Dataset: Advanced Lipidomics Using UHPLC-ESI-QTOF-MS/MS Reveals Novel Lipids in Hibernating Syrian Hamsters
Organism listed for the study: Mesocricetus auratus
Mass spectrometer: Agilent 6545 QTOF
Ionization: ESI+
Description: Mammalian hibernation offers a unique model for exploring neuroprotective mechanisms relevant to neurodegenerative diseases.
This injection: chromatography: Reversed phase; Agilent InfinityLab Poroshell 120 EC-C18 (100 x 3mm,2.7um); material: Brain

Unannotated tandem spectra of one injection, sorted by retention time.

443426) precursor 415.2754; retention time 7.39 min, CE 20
Peak m/z	I(rel)
59.0604	1.00
75.0895	0.04
106.9633	0.05
128.9535	0.12
133.0855	0.07
149.0211	0.06
164.9211	0.04
232.9360	0.09
245.2219	0.08
297.2710	0.06

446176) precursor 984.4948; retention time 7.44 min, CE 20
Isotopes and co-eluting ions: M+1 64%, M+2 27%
Peak m/z	I(rel)
128.9576	0.03
314.0598	0.06
870.7197	0.06
871.4724	0.03
902.4888	0.14
903.3824	0.03
903.5046	0.02
911.5292	0.05
984.4921	1.00

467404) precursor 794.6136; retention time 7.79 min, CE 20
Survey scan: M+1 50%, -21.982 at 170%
Peak m/z	I(rel)
157.0986	0.04
204.9641	0.02
518.3303	0.05
551.1553	0.02
663.0223	0.26
754.4334	0.02
794.6084	1.00

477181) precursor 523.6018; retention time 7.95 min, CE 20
Peak m/z	I(rel)
59.0595	0.23
332.9859	0.14
523.6021	1.00

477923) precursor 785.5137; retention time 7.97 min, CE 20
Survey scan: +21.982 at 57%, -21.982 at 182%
Peak m/z	I(rel)
64.9785	0.18
184.0724	0.24
207.9962	0.30
240.1644	0.09
400.9549	0.11
645.5422	0.10
673.5124	0.21
674.5201	0.13
695.9854	0.08
785.5079	1.00

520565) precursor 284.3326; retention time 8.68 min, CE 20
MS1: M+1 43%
Peak m/z	I(rel)
59.0596	0.18
76.9964	0.43
89.0594	0.05
103.0383	0.16
284.3318	1.00

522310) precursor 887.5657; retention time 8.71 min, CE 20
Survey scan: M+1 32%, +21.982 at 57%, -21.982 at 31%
Peak m/z	I(rel)
57.0675	0.18
283.0189	0.23
309.2813	0.10
605.5544	0.10
627.5291	0.21
695.8573	0.11
722.4271	0.09
767.9662	0.10
879.0386	0.09
887.5609	1.00

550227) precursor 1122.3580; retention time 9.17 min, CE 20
Peak m/z	I(rel)
86.0963	0.12
573.4869	0.07
753.5880	0.81
754.5942	0.31
755.5974	0.07
756.5558	1.00
757.5569	0.30
758.5652	0.06
1018.4944	0.07
1078.9568	0.05

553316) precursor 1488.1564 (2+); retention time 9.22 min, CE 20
Peak m/z	I(rel)
86.0960	0.07
147.9878	0.05
754.5870	0.15
756.5361	0.04
1326.7151	0.06
1432.0054	0.07
1438.1284	0.07
1439.3724	0.07
1467.7288	0.12
1488.1494	1.00

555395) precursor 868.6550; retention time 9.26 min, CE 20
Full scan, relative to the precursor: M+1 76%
Peak m/z	I(rel)
184.0731	0.32
253.2895	0.17
601.5150	0.06
756.5587	0.11
757.5557	0.07
772.5199	0.10
796.5305	0.10
798.5318	0.10
810.5978	1.00
811.5972	0.29

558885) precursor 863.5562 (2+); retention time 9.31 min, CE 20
Peak m/z	I(rel)
372.0999	0.15
697.4812	0.16
723.4907	0.18
756.5457	0.34
782.5679	0.97
783.5734	0.34
798.5425	1.00
844.5419	0.21
863.5553	0.24
866.5386	0.34

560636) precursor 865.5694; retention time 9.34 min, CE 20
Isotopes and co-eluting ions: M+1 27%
Peak m/z	I(rel)
67.0519	0.10
86.0981	0.23
146.9829	0.11
756.5546	0.06
782.5612	0.08
783.5690	1.00
784.5754	0.07
799.5434	0.34
858.1288	0.07
865.5662	0.54

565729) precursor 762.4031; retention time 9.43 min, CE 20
Peak m/z	I(rel)
184.0733	1.00
185.0768	0.22
186.0775	0.08

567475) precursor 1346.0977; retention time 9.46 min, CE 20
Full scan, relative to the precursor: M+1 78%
Peak m/z	I(rel)
104.1075	0.06
117.0939	0.02
723.4909	0.05
782.5695	1.00
783.5745	0.19
784.5591	0.04
825.5462	0.02
1189.7076	0.07
1267.3324	0.04
1304.6731	0.06

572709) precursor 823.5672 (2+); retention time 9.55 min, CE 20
Peak m/z	I(rel)
70.0647	0.41
104.1077	0.44
142.1232	0.52
518.3273	0.79
519.3297	0.30
545.3460	0.18
765.6008	0.31
782.5629	1.00
783.5689	0.44
864.5793	0.26

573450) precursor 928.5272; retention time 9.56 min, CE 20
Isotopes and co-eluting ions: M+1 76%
Peak m/z	I(rel)
142.1225	0.10
723.4883	0.14
765.4825	0.07
783.5632	0.11
784.5754	0.16
798.5314	0.11
824.5542	1.00
824.9541	0.10
825.5480	0.36
851.4413	0.07

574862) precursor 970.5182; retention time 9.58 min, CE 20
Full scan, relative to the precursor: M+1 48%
Peak m/z	I(rel)
86.0938	0.21
761.6588	0.13
782.5640	0.94
783.5656	0.22
866.5441	1.00
867.2865	0.13
867.5432	0.33
891.0438	0.21
918.5424	0.13
950.5188	0.25

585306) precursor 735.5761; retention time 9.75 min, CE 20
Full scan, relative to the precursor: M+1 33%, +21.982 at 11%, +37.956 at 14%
Peak m/z	I(rel)
98.9823	0.09
124.9989	0.08
184.0722	1.00
185.0768	0.13
269.1419	0.07
606.5549	0.04
735.5721	0.61

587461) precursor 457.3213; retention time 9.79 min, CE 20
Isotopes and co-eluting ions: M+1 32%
Peak m/z	I(rel)
59.0605	1.00
133.0996	0.04
296.2950	0.25
399.3553	0.04

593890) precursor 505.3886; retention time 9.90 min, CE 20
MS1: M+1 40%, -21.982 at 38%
Peak m/z	I(rel)
59.0612	1.00
209.1257	0.09
234.9301	0.04
268.9882	0.05
323.1647	0.08
335.0750	0.11
362.1421	0.03
363.1493	0.02
403.8905	0.15

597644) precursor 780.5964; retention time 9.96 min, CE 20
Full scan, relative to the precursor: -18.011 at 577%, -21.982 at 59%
Peak m/z	I(rel)
59.0600	0.29
224.8742	0.08
439.4228	0.03
469.3622	0.04
555.3419	0.10
662.4835	0.04
667.8110	0.09
762.6193	0.08
774.5692	0.04
780.5941	1.00

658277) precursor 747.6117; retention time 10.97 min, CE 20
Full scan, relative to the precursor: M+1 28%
Peak m/z	I(rel)
59.0616	0.05
184.0738	1.00
185.0767	0.15
226.0172	0.04
414.2675	0.02
547.3225	0.03
586.3089	0.04
633.3792	0.04
747.6077	0.57

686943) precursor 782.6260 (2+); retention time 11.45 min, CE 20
Peak m/z	I(rel)
86.0960	0.06
131.0702	0.03
599.5591	0.04
601.5745	0.06
602.5753	0.07
722.5417	0.06
723.5506	0.26
724.4894	0.04
782.6241	1.00
784.5793	0.05

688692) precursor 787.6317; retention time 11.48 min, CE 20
Peak m/z	I(rel)
184.0729	1.00

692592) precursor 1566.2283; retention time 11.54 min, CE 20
Peak m/z	I(rel)
73.1598	0.15
86.0979	0.06
784.5806	0.15
785.5793	0.08
810.6009	1.00
811.6001	0.13
1518.7725	0.05
1528.2954	0.08
1549.8822	0.06
1566.2247	0.32

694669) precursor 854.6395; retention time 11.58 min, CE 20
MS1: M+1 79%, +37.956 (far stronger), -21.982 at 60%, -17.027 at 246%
Peak m/z	I(rel)
59.0609	1.00
95.0858	0.13
146.0911	0.26
161.1134	0.11
175.1507	0.12
353.2145	0.12
551.5112	0.08
655.5704	0.37
796.5861	0.20
796.6274	0.22

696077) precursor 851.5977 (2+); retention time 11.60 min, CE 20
Peak m/z	I(rel)
59.0613	1.00
60.0650	0.37
97.0724	0.55
185.0771	0.35
299.7457	0.11
548.3516	0.16
633.9100	0.19
793.6273	0.11
810.6096	0.16
851.6038	0.20

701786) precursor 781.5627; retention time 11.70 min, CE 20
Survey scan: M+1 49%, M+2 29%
Peak m/z	I(rel)
59.0615	0.27
363.2837	0.09
392.3288	0.06
417.3370	0.08
622.5677	0.06
640.5662	0.07
716.4388	0.10
723.5531	0.06
764.6346	0.10
781.5560	1.00

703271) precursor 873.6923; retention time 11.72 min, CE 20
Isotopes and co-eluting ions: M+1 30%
Peak m/z	I(rel)
59.0604	0.83
184.0718	0.67
212.1933	0.28
425.3094	0.11
509.3330	0.13
665.4968	0.10
686.0620	0.11
793.3931	0.29
815.6345	1.00
816.6388	0.11

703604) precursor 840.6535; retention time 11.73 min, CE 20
Peak m/z	I(rel)
59.0611	0.32
101.0579	0.16
157.1324	0.26
160.9689	0.21
184.0714	0.21
185.0773	0.20
207.9996	0.87
678.6796	0.13
782.6018	0.20
840.6522	1.00

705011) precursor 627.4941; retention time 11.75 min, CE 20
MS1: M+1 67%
Peak m/z	I(rel)
59.0606	1.00
60.0648	0.11
88.0453	0.03
89.0626	0.03
372.8706	0.04
415.2517	0.03
436.0497	0.04
481.1877	0.05
503.2932	0.04
611.4773	0.04

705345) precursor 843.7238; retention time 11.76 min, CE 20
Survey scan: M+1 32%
Peak m/z	I(rel)
42.0352	0.05
59.0608	1.00
60.0634	0.08
75.0929	0.03
156.1313	0.04
321.3164	0.03
371.2748	0.03
659.5184	0.04
659.5936	0.51
816.0623	0.03

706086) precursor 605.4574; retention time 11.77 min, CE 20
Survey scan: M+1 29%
Peak m/z	I(rel)
59.0606	1.00
71.0488	0.05
89.0575	0.07
111.0827	0.02
195.1236	0.05
275.1976	0.02
349.9941	0.08
405.2885	0.04
429.0294	0.03

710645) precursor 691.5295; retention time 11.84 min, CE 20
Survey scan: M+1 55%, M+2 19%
Peak m/z	I(rel)
58.0741	0.13
59.0609	1.00
73.0672	0.13
301.2100	0.19
312.3023	0.12
457.3155	0.06
506.3336	0.05
591.3530	0.06
689.4722	0.04
691.5304	0.70

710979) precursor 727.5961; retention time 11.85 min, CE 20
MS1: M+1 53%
Peak m/z	I(rel)
59.0610	1.00
171.1356	0.05
390.2728	0.03
454.3690	0.04
522.2004	0.04
538.4980	0.02
684.4925	0.02

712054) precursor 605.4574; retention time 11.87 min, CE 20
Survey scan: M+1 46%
Peak m/z	I(rel)
55.0553	0.03
59.0616	1.00
275.2730	0.12
509.4183	0.07

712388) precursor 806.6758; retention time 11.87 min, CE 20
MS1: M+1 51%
Peak m/z	I(rel)
59.0631	0.08
184.0735	0.78
185.0772	0.06
204.0395	0.07
281.2365	0.06
314.2772	0.15
646.6199	0.05
748.6191	1.00
749.0106	0.05
749.6203	0.08

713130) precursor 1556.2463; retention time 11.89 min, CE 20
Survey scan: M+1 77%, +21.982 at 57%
Peak m/z	I(rel)
480.3026	0.48
730.5747	1.00
731.5710	0.29
756.5833	0.47
757.1618	0.20
808.6808	0.13
1551.2346	0.29
1556.2458	0.53

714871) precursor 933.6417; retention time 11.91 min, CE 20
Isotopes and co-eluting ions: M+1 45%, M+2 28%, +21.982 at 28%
Peak m/z	I(rel)
59.0618	0.34
590.2223	0.08
627.3544	0.16
734.5257	0.10
822.6494	0.07
848.6544	1.00
849.6616	0.15
872.6393	0.08
875.6609	0.17
880.7425	0.13

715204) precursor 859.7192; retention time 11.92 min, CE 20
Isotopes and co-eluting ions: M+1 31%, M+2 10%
Peak m/z	I(rel)
59.0605	1.00
60.0650	0.07
184.0760	0.11
185.0780	0.07
620.5938	0.07
674.6107	0.20
675.6218	0.07
774.5365	0.13
801.6440	0.14
859.7111	0.07

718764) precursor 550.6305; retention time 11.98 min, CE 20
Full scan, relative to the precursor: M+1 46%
Peak m/z	I(rel)
59.0616	0.06
107.0497	0.08
108.0555	0.03
143.1438	0.03
149.0594	0.07
168.0723	0.09
328.8879	0.03
420.3460	0.01
477.4161	0.06
550.6269	1.00

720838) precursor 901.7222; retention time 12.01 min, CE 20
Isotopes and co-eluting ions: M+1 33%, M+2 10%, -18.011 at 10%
Peak m/z	I(rel)
59.0597	0.30
184.0741	0.31
185.0725	0.05
565.4080	0.07
690.7677	0.07
716.6693	0.05
843.6193	0.08
843.6659	1.00
843.8557	0.06
844.6682	0.18

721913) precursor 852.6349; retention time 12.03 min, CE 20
Peak m/z	I(rel)
59.0603	1.00
133.0838	0.19
167.9801	0.14
283.2546	0.15
298.3094	0.06
367.3271	0.09
381.0848	0.16
695.9125	0.12
710.5415	0.10
808.0026	0.09

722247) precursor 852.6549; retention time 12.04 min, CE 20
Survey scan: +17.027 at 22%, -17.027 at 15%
Peak m/z	I(rel)
59.0607	1.00
59.8901	0.04
83.0876	0.08
107.0480	0.12
497.2142	0.10
776.6899	0.10
810.0993	0.02

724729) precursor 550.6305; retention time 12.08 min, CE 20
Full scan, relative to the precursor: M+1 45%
Peak m/z	I(rel)
59.0601	0.06
62.9822	0.06
123.1160	0.07
133.0837	0.07
150.0628	0.08
151.1124	0.09
167.0708	0.05
205.1210	0.04
377.0171	0.04
550.6289	1.00

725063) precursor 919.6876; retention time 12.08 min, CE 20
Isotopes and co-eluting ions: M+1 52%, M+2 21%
Peak m/z	I(rel)
59.0590	0.13
385.3170	0.08
683.1878	0.11
816.3519	0.15
834.6755	0.18
837.5423	0.08
837.6832	1.00
838.5981	0.09
838.6800	0.24
919.6859	0.15

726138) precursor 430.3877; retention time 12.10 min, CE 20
Peak m/z	I(rel)
59.0615	0.31
76.9962	0.12
89.0561	0.07
123.1160	0.05
145.0650	0.03
161.9749	0.09
166.0930	0.12
269.2619	0.06
311.2946	1.00
430.3893	0.54

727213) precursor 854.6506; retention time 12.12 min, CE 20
Peak m/z	I(rel)
59.0609	0.56
213.0297	0.13
247.2407	0.10
252.2640	0.09
282.2784	0.10
656.6344	0.30
674.6439	0.27
836.6964	1.00
837.6946	0.15
854.6505	0.84

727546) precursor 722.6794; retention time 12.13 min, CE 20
Peak m/z	I(rel)
59.0611	1.00
60.0647	0.03

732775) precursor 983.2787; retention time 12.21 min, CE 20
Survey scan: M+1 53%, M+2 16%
Peak m/z	I(rel)
59.0604	1.00
221.0800	0.25
281.0519	0.25
284.2694	0.24
355.0669	0.29
358.0669	0.34
417.0461	0.26
430.0927	0.23
879.6570	0.24
983.2789	0.55

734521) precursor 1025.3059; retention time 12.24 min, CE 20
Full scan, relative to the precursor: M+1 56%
Peak m/z	I(rel)
59.0615	1.00
71.0576	0.24
120.9884	0.21
184.0747	0.13
288.1626	0.10
481.1530	0.07
817.8998	0.12
938.1895	0.08
965.6556	0.12
1015.7627	0.07

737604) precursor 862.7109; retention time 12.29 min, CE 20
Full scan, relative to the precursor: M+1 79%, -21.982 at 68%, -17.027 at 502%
Peak m/z	I(rel)
59.0614	0.76
93.9803	0.08
239.0178	0.15
294.9978	0.15
411.3200	0.08
668.3853	0.29
723.5338	0.08
752.5715	0.10
818.9033	0.06
862.7085	1.00

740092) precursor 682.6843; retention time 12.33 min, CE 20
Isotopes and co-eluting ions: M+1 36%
Peak m/z	I(rel)
59.0607	1.00
60.0643	0.03
142.1242	0.05
177.1011	0.03
197.1178	0.03
219.2126	0.03
351.0357	0.03
411.3390	0.03
437.3628	0.07
514.8778	0.07

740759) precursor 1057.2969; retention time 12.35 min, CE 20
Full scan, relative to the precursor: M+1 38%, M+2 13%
Peak m/z	I(rel)
221.0819	0.44
281.0516	0.38
309.3000	0.35
355.0675	0.53
357.0719	0.82
369.1212	0.26
399.3207	0.48
731.6082	0.37
1047.6056	0.26
1057.2917	1.00

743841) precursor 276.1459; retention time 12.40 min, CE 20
Peak m/z	I(rel)
43.0191	0.49
87.0436	1.00
230.0583	0.12
234.1803	0.08

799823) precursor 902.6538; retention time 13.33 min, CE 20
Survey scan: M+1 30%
Peak m/z	I(rel)
328.0012	0.11
381.0246	0.09
654.9580	0.09
688.9824	0.18
723.4730	0.21
754.9617	0.12
761.0100	0.19
814.5549	0.18
827.0151	0.14
902.6525	1.00

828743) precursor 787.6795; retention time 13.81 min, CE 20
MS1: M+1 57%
Peak m/z	I(rel)
89.0597	0.05
92.9690	0.19
125.1073	0.35
126.1101	0.12
529.9970	0.04
567.0676	0.12
601.4972	0.09
612.1667	0.07
655.2755	0.03
787.6774	1.00

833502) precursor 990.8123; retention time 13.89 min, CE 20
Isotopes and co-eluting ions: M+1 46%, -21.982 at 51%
Peak m/z	I(rel)
59.0605	1.00
60.0649	0.06
60.0811	0.03
795.6079	0.03
839.9071	0.03

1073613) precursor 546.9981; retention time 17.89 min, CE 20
Peak m/z	I(rel)
59.0616	0.12
76.9964	0.16
158.9977	0.20
213.0085	0.24
226.9848	0.17
241.0022	1.00
256.9759	0.20
265.9613	0.21
272.9948	0.12
323.0062	0.18

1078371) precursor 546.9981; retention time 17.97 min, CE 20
Peak m/z	I(rel)
64.9788	0.29
74.0961	0.31
76.9965	0.56
92.9700	0.62
108.0542	0.31
213.0078	1.00
241.0039	0.27
295.0117	0.19
296.0151	0.25
305.1393	0.35
